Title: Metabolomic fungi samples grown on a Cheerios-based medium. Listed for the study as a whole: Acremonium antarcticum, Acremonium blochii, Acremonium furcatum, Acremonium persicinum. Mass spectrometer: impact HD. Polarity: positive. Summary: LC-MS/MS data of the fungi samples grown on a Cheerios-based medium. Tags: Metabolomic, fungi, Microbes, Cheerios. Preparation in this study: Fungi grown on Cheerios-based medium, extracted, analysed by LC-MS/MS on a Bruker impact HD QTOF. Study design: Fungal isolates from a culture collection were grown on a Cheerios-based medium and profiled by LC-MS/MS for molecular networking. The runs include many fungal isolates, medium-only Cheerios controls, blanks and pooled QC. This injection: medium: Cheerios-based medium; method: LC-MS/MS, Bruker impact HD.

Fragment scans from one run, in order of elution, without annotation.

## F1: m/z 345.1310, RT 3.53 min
mz,RA
345.1317,111
330.0359,144
313.0294,134
312.0268,999
302.0393,50
300.0249,55
284.0326,139
256.0396,59
228.0409,115
200.0465,95

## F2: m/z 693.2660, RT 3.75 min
mz,RA
693.2670,124
676.2598,98
675.2564,250
446.1642,277
445.1612,999
443.1461,98
400.1586,85
399.1554,372
231.1013,69
195.0281,206

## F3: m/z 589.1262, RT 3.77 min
mz,RA
320.0440,97
306.0478,53
305.0530,33
304.0494,190
287.0872,135
286.0834,806
271.0918,160
271.0615,57
270.0887,999
255.0652,69

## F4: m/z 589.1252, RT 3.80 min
mz,RA
322.0456,36
320.0451,98
306.0462,62
304.0492,177
287.0874,113
286.0838,657
271.0921,160
271.0643,38
270.0889,999
255.0658,103

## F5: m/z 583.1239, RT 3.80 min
mz,RA
583.1235,999
566.1166,76
565.1126,177
556.1299,74
555.1282,163
538.1197,60
537.1163,187
513.1177,76
509.1224,76
495.1074,49

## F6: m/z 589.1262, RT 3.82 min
mz,RA
306.0478,65
305.0529,38
304.0496,232
289.0266,22
288.0896,23
287.0874,163
286.0836,999
272.0633,14
271.0596,65

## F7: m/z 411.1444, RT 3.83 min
mz,RA
411.1425,529
297.0752,518
253.0884,697
251.1188,516
240.1007,640
225.0905,999
175.0756,597
147.0799,632
121.0276,505
95.0477,747

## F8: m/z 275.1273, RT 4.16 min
mz,RA
275.1288,886
193.0866,565
175.0751,919
161.0597,999
159.0804,632
135.0802,705
135.0434,511
133.0642,765
131.0849,535
95.0484,809

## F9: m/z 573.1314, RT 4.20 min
mz,RA
306.0472,46
305.0529,26
304.0498,145
289.0260,14
272.0947,21
271.0920,168
270.0886,999
256.0686,12
255.0650,86
227.0695,12

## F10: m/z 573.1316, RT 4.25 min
mz,RA
320.0471,89
306.0486,73
304.0502,217
271.0911,170
270.0892,999
255.0626,83
249.1116,75
177.0555,55
123.0792,77
95.0483,96

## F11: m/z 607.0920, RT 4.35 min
mz,RA
307.0500,34
306.0470,268
305.0527,169
304.0497,999
291.0238,18
290.0297,11
289.0260,75

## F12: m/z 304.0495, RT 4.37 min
mz,RA
304.0499,465
291.0214,246
290.0300,80
289.0266,945
263.0303,250
262.0330,147
261.0307,999
243.1021,87
226.0595,41
197.0596,64

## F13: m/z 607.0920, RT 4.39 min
mz,RA
605.1033,95
587.0944,94
586.0989,62
559.0981,99
522.1273,119
521.1231,105
306.0465,256
305.0523,179
304.0496,999
289.0259,83

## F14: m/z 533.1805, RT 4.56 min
mz,RA
533.1785,32
531.1645,169
405.1289,30
404.1268,48
403.1165,29
311.0866,165
310.0825,643
309.0756,999
270.0891,43
95.0490,159

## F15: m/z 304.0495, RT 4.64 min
mz,RA
304.0502,361
291.0236,191
290.0304,122
289.0258,999
263.0285,196
262.0319,114
261.0303,939
247.1335,26
226.0609,72
95.0459,24

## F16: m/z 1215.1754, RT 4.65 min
mz,RA
717.2823,73
306.0466,324
305.0536,205
304.0497,999
271.0923,122
270.0890,156
250.1147,86
249.1120,431
231.1052,79
95.0468,83

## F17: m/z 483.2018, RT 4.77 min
mz,RA
308.2871,196
249.1137,260
235.0959,348
233.1182,125
193.0853,124
189.0901,136
181.0487,269
165.0542,181
137.0582,111
95.0482,999

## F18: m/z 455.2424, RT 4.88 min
mz,RA
435.2141,181
341.1771,180
313.2746,434
311.1287,202
272.1348,224
271.1329,999
217.0850,189
203.0699,168
147.0788,171
95.0492,688

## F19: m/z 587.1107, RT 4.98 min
mz,RA
551.1356,212
534.1310,372
533.1229,998
524.1454,334
523.1393,999
518.0982,207
506.1331,280
505.1287,888
490.1005,253
215.0694,355

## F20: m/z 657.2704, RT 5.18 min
mz,RA
366.1398,192
365.1922,84
365.1354,999
317.2072,93
273.1132,92
231.1011,150
193.0849,147
123.0798,94
123.0406,79
95.0481,268

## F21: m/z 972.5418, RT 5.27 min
mz,RA
841.4809,230
624.3701,315
542.2988,481
516.2827,182
446.2468,233
445.2436,869
397.2424,211
360.1919,522
346.1764,592
334.1764,999

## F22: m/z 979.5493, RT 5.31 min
mz,RA
841.4831,218
638.3889,399
542.2969,430
516.2814,256
446.2480,237
445.2445,954
397.2459,193
360.1916,460
346.1761,559
334.1761,999

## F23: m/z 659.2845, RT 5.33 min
mz,RA
595.2766,131
545.2211,160
501.2235,126
451.1740,126
273.1129,380
231.1003,160
193.0858,395
181.0487,114
137.0592,211
95.0483,999

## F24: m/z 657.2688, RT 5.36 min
mz,RA
545.2177,450
451.1722,292
273.1129,250
233.1147,167
231.1009,460
193.0849,375
181.0477,181
137.0580,202
123.0410,195
95.0486,999

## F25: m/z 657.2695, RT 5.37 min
mz,RA
545.2191,272
451.1753,133
315.1218,141
273.1109,179
231.1011,472
203.1062,140
193.0863,254
181.0493,277
163.0379,161
95.0486,999

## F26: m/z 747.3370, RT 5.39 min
mz,RA
497.1245,185
479.2044,293
461.2001,218
251.1258,298
249.1115,999
233.1164,599
231.1004,287
181.0485,397
123.0787,188
95.0483,518

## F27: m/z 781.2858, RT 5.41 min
mz,RA
531.1640,241
515.1686,303
497.1600,230
403.1175,308
285.0763,999
249.1115,258
231.1011,439
181.0489,256
137.0562,193
95.0486,449

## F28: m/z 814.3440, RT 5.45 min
mz,RA
566.2365,172
548.2310,314
324.2887,999
318.1304,246
316.1169,445
249.1123,323
233.1179,200
231.1004,237
123.0407,180
95.0478,224

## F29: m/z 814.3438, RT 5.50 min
mz,RA
567.2386,221
566.2390,742
470.1809,135
319.1371,181
318.1329,999
250.1156,149
249.1116,772
231.1006,221
181.0488,142
95.0487,327

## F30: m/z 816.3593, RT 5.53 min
mz,RA
568.2552,194
567.2410,190
566.2373,512
319.1371,214
318.1332,999
290.1375,98
249.1119,604
233.1160,172
231.1015,154
95.0490,154

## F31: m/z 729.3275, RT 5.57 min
mz,RA
617.2749,318
385.1650,386
273.1135,300
249.1129,258
233.1161,332
231.1009,999
203.1079,277
193.0848,303
181.0478,330
95.0485,631

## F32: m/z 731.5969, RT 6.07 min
mz,RA
421.2570,141
385.1852,129
379.2815,545
340.2932,232
339.2898,999
329.1562,150
223.0954,131
195.1013,172
137.0580,178
123.0399,268

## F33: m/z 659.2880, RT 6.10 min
mz,RA
659.2879,999
411.2993,149
369.1832,154
329.1554,206
255.1206,214
209.0765,170
183.0620,230
181.0826,200
137.0566,179
123.0399,341

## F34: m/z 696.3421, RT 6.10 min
mz,RA
659.2859,638
637.3071,556
582.2490,278
581.2469,999
525.1786,249
421.2564,341
341.1584,257
179.1046,210
137.0593,246
123.0403,317

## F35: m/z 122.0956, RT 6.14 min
mz,RA
122.0950,999
120.0812,113
108.0756,38
107.0712,186
106.0634,250
105.0411,91
94.0681,66
79.0532,145

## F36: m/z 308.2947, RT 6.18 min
mz,RA
308.2957,748
170.1539,162
156.1373,278
142.1222,434
128.1062,405
114.0902,435
109.1000,133
100.0753,134
95.0844,302
72.0444,999

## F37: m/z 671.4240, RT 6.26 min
mz,RA
671.4246,999
408.2429,171
407.2407,712
361.2176,133
360.2144,708
237.1082,49
209.0772,43
181.0826,46
137.0565,60
123.0405,60

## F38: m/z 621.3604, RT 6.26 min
mz,RA
621.3617,999
619.4360,19
565.2988,34
558.0187,30
540.0063,89
521.3088,61
519.2911,38
477.9892,33
475.9947,23
455.9884,20

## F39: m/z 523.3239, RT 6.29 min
mz,RA
523.3211,128
521.3089,999
467.2568,14
466.2480,41
465.2467,141
409.1812,12
391.1726,17
277.1394,11
123.0790,11
123.0407,12

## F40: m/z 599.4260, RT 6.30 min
mz,RA
547.3039,183
546.3038,999
332.1855,171
322.1295,289
304.1185,160
302.1026,564
276.1225,598
232.1325,341
230.1176,662
179.0341,243

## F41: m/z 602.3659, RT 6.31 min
mz,RA
602.3666,999
546.3040,109
353.1753,132
307.1544,56
307.0966,33
289.1417,69
279.1014,76
251.1066,75
237.0910,54
209.0778,33

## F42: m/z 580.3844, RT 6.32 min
mz,RA
521.3964,136
376.1744,100
322.1296,110
320.1140,137
302.1024,140
276.1230,598
274.1086,234
232.1322,199
231.1210,165
230.1174,999

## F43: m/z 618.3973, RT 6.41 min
mz,RA
618.3966,999
616.3818,695
562.3335,87
558.0137,81
540.0068,220
477.9887,69
369.1707,76
329.1584,80
295.0977,86
267.1030,72

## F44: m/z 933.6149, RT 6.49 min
mz,RA
592.5023,77
591.5001,244
574.4929,91
573.4890,298
336.2612,182
335.2587,709
314.2767,153
313.2737,999
261.2209,407
243.2100,65

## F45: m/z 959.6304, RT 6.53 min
mz,RA
618.5162,145
617.5151,408
600.5038,109
599.5034,305
340.2930,207
339.2897,999
336.2606,180
335.2583,903
261.2202,440
243.2104,95

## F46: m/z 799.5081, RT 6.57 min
mz,RA
799.5087,999
664.4134,54
663.4075,153
489.3011,53
488.2981,171
408.2433,60
407.2408,228
360.2134,27
279.1562,141
184.0728,84

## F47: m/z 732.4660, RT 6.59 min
mz,RA
732.4669,999
730.4506,89
677.4061,15
676.4039,41
602.3290,5

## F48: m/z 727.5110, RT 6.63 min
mz,RA
676.4011,819
674.3893,938
386.1960,458
376.1397,999
374.1224,317
358.2005,280
348.1459,623
330.1336,702
302.1382,528
284.1279,616

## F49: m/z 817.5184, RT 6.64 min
mz,RA
817.5193,999
815.5169,14
814.5266,20
761.4543,26
459.2210,13
209.0760,17
195.0999,14
184.0757,13
181.0832,19
123.0400,17

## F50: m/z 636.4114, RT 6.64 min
mz,RA
634.4321,647
633.4178,951
577.4578,678
358.1994,801
329.1597,784
302.1374,776
284.1294,999
256.1305,773
251.1403,739
123.0424,935

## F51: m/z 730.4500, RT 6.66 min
mz,RA
730.4505,999
727.4902,13
677.4053,13
676.4003,43
675.3931,21
674.3864,69
376.1413,13
279.1566,36
137.0571,14
123.0411,14

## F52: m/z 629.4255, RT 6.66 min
mz,RA
379.2118,290
351.2158,217
305.1380,449
277.1430,999
249.1486,230
249.0763,176
221.0807,361
203.0703,620
175.0749,259
161.0585,202

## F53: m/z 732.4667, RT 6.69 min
mz,RA
732.4647,999
730.4533,174
676.3978,60
478.3259,32
477.3195,100
329.1550,33
311.1445,28
255.1203,34
237.1080,30
123.0407,33

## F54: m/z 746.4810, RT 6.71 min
mz,RA
746.4806,999
744.4666,736
691.4210,19
690.4201,48
689.4052,19
688.4025,53
685.4810,8
453.1924,10
295.1541,7
137.0582,8

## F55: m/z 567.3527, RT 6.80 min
mz,RA
460.2691,179
400.2440,130
323.1445,132
283.0605,174
266.1377,665
248.1266,999
220.1334,218
202.1215,356
123.0405,168
122.0949,129

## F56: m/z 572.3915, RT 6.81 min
mz,RA
572.3919,999
512.3718,185
460.2682,236
266.1362,147
255.1196,151
248.1266,209
202.1212,152
197.0770,154
181.0839,196
123.0413,225

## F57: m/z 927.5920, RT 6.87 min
mz,RA
927.5920,999
663.4111,40
617.3873,42
616.3826,111
408.2431,26
407.2405,118
347.2065,30
279.1560,50
266.1486,40
219.1224,57

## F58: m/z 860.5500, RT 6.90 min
mz,RA
860.5500,999
858.5349,87
805.4909,11
804.4882,24

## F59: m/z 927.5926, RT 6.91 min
mz,RA
927.5925,999
663.4092,108
616.3824,105
501.2266,35
408.2440,46
407.2412,183
360.2152,38
279.1557,106
266.1478,69
123.0415,52

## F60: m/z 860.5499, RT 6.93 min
mz,RA
860.5499,999
858.5341,114
805.4898,13
804.4874,27
